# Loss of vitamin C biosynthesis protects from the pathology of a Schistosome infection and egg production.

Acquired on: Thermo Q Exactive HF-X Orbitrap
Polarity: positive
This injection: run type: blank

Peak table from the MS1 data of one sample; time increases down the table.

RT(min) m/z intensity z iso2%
9.52 118.065 7.6e4 - -
9.52 81.070 6.6e4 - -
9.52 194.966 6.6e4 - -
9.52 224.062 5.3e4 - -
9.54 156.073 3.2e5 - -
9.54 376.170 2.1e5 1 -
9.54 112.075 6.7e4 - -
9.54 452.321 4.8e4 - -
9.56 156.041 2.2e5 - -
9.56 123.074 5.0e4 - -
9.58 156.113 2.2e5 - -
9.58 169.133 2.1e5 - -
9.58 89.071 1.5e5 - -
9.58 156.061 7.4e4 - -
9.60 96.922 8.0e4 - -
9.60 518.315 6.0e4 - -
9.60 403.179 5.5e4 - -
9.60 136.075 5.0e4 - -
9.60 219.010 4.8e4 - -
9.62 374.154 1.7e5 - -
9.62 212.089 1.0e5 - -
9.62 198.123 8.7e4 - -
9.62 773.272 7.3e4 - -
9.62 772.271 7.1e4 - -
9.62 142.097 5.8e4 - -
9.62 474.289 5.6e4 - -
9.64 170.092 1.3e6 - -
9.64 201.983 5.3e5 - -
9.64 346.330 2.3e5 - -
9.64 333.168 7.8e4 - -
9.64 189.073 6.4e4 - -
9.64 203.979 5.9e4 - -
9.64 375.936 5.4e4 - -
9.66 222.054 7.4e4 - -
9.66 140.107 6.4e4 - -
9.66 209.153 5.8e4 - -
9.68 207.017 9.7e4 - -
9.68 183.061 7.4e4 - -
9.68 624.234 6.8e4 - -
9.68 200.040 6.4e4 - -
9.68 356.068 5.7e4 - -
9.69 215.102 7.9e4 - -
9.71 152.047 2.6e5 - -
9.71 195.122 1.1e5 - -
9.71 206.077 8.2e4 - -
9.71 149.071 8.0e4 - -
9.71 244.190 7.1e4 - -
9.71 95.043 5.9e4 - -
9.73 344.227 7.1e4 - -
9.73 105.070 5.6e4 - -
9.73 465.144 5.0e4 - -
9.77 118.122 7.4e5 1 -
9.77 158.081 1.7e5 - -
9.77 252.143 1.3e5 - -
9.77 75.100 1.1e5 - -
9.77 154.044 9.1e4 - -
9.77 348.139 8.6e4 - -
9.77 139.050 8.1e4 - -
9.77 516.300 6.5e4 - -
9.77 117.070 6.2e4 - -
9.77 540.327 6.1e4 - -
9.77 144.101 5.6e4 - -
9.77 370.073 5.4e4 - -
9.79 194.084 8.9e4 - -
9.79 122.106 7.6e4 - -
9.79 164.091 7.1e4 - -
9.79 117.065 7.0e4 - -
9.79 212.103 5.8e4 - -
9.79 110.074 5.3e4 - -
9.81 212.139 4.2e5 - -
9.81 178.122 1.1e5 - -
9.81 122.078 7.8e4 - -
9.81 176.091 5.5e4 - -
9.81 277.102 5.5e4 - -
9.81 391.144 5.4e4 - -
9.83 93.044 2.7e5 - -
9.83 212.089 1.0e5 - -
9.83 111.068 6.3e4 - -
9.83 160.096 6.2e4 - -
9.83 170.117 4.8e4 - -
9.85 138.066 5.6e4 - -
9.85 421.172 5.4e4 - -
9.87 104.992 9.7e4 - -
9.87 195.123 8.9e4 - -
9.87 150.058 8.8e4 - -
9.87 152.070 7.3e4 - -
9.87 108.044 6.3e4 - -
9.89 338.883 7.0e4 - -
9.89 415.210 5.4e4 - -
9.89 181.097 5.3e4 - -
9.91 175.144 1.6e6 - -
9.91 124.087 6.1e5 - -
9.91 262.200 2.5e5 - -
9.91 157.073 2.3e5 - -
9.91 246.206 2.2e5 - -
9.91 125.107 1.9e5 - -
9.91 224.127 1.8e5 - -
9.91 225.410 1.2e5 - -
9.91 157.097 6.9e4 - -
9.91 95.078 6.8e4 - -
9.91 132.076 6.7e4 - -
9.91 168.113 5.8e4 - -
9.91 650.393 5.5e4 - -
9.94 160.901 1.9e5 - -
9.94 72.081 5.6e4 - -
9.94 158.117 5.1e4 - -
9.96 377.129 3.9e5 1 -
9.96 144.927 3.4e5 - -
9.96 399.111 1.6e5 - -
9.96 178.058 1.1e5 - -
9.96 100.039 4.9e4 - -
9.98 156.073 3.9e5 - -
9.98 118.084 1.3e5 - -
9.98 130.086 1.3e5 - -
9.98 128.081 1.2e5 - -
9.98 212.089 1.1e5 - -
9.98 176.147 8.0e4 - -
9.98 127.050 6.5e4 - -
9.98 154.005 4.8e4 - -
10.00 156.080 3.1e5 - -
10.00 156.064 1.1e5 - -
10.00 156.087 1.0e5 - -
10.00 94.045 6.1e4 - -
10.00 433.330 5.7e4 - -
10.00 123.079 5.3e4 - -
10.02 128.953 4.7e5 - -
10.02 182.190 5.4e4 - -
10.04 199.180 1.7e5 - -
10.04 165.113 5.5e4 - -
10.04 142.097 5.2e4 - -
10.04 70.066 5.0e4 - -
10.06 116.070 8.9e5 - -
10.06 634.450 5.6e4 - -
10.06 584.353 5.5e4 - -
10.06 194.081 5.1e4 - -
10.08 274.012 5.2e4 - -
10.10 322.909 7.4e4 - -
10.12 309.164 5.8e4 - -
10.14 238.037 1.1e5 - -
10.16 156.113 2.0e5 - -
10.16 212.089 8.3e4 - -
10.16 675.281 7.6e4 - -
10.16 471.217 6.5e4 - -
10.16 98.071 5.5e4 - -
10.16 300.470 5.0e4 - -
10.18 80.948 8.5e4 - -
10.18 156.091 6.6e4 - -
10.18 267.128 6.3e4 - -
10.18 430.090 6.0e4 - -
10.18 244.932 5.9e4 - -
10.20 94.929 1.1e5 - -
10.20 496.302 6.2e4 - -
10.21 156.041 2.1e5 - -
10.21 78.956 1.8e5 - -
10.21 118.062 9.3e4 - -
10.21 225.412 8.5e4 - -
10.21 118.065 8.2e4 - -
10.21 110.050 5.9e4 - -
10.21 281.967 5.8e4 - -
10.21 94.065 5.6e4 - -
10.23 164.128 1.2e5 - -
10.23 179.063 6.8e4 - -
10.23 82.065 5.7e4 - -
10.23 300.201 5.4e4 - -
10.23 320.873 5.2e4 - -
10.23 173.092 5.1e4 - -
10.23 421.172 5.0e4 - -
10.25 156.081 2.6e5 - -
10.25 156.084 1.0e5 - -
10.25 194.997 5.0e4 - -
10.27 606.367 5.5e4 - -
10.27 187.037 4.8e4 - -
10.29 170.092 7.5e5 - -
10.29 156.083 9.3e4 - -
10.29 166.052 5.6e4 - -
10.29 374.902 5.2e4 - -
10.31 116.070 1.1e6 - -
10.31 164.920 2.8e5 - -
10.31 180.894 2.0e5 - -
10.31 265.130 1.5e5 - -
10.31 92.070 1.4e5 - -
10.31 74.061 5.7e4 - -
10.31 224.112 4.9e4 - -
10.33 315.079 5.2e5 - -
10.33 147.076 4.8e5 - -
10.33 130.049 3.7e5 - -
10.33 170.128 1.4e5 - -
10.33 194.154 1.3e5 - -
10.33 196.868 1.2e5 - -
10.33 100.075 1.0e5 - -
10.33 347.334 7.5e4 - -
10.33 92.057 6.4e4 - -
10.35 300.843 1.1e5 - -
10.35 700.251 5.8e4 - -
10.35 297.159 5.5e4 - -
10.37 142.938 8.0e5 - -
10.37 118.110 7.3e4 - -
10.37 473.973 5.7e4 - -
10.37 99.091 5.6e4 - -
10.39 171.112 1.3e6 - -
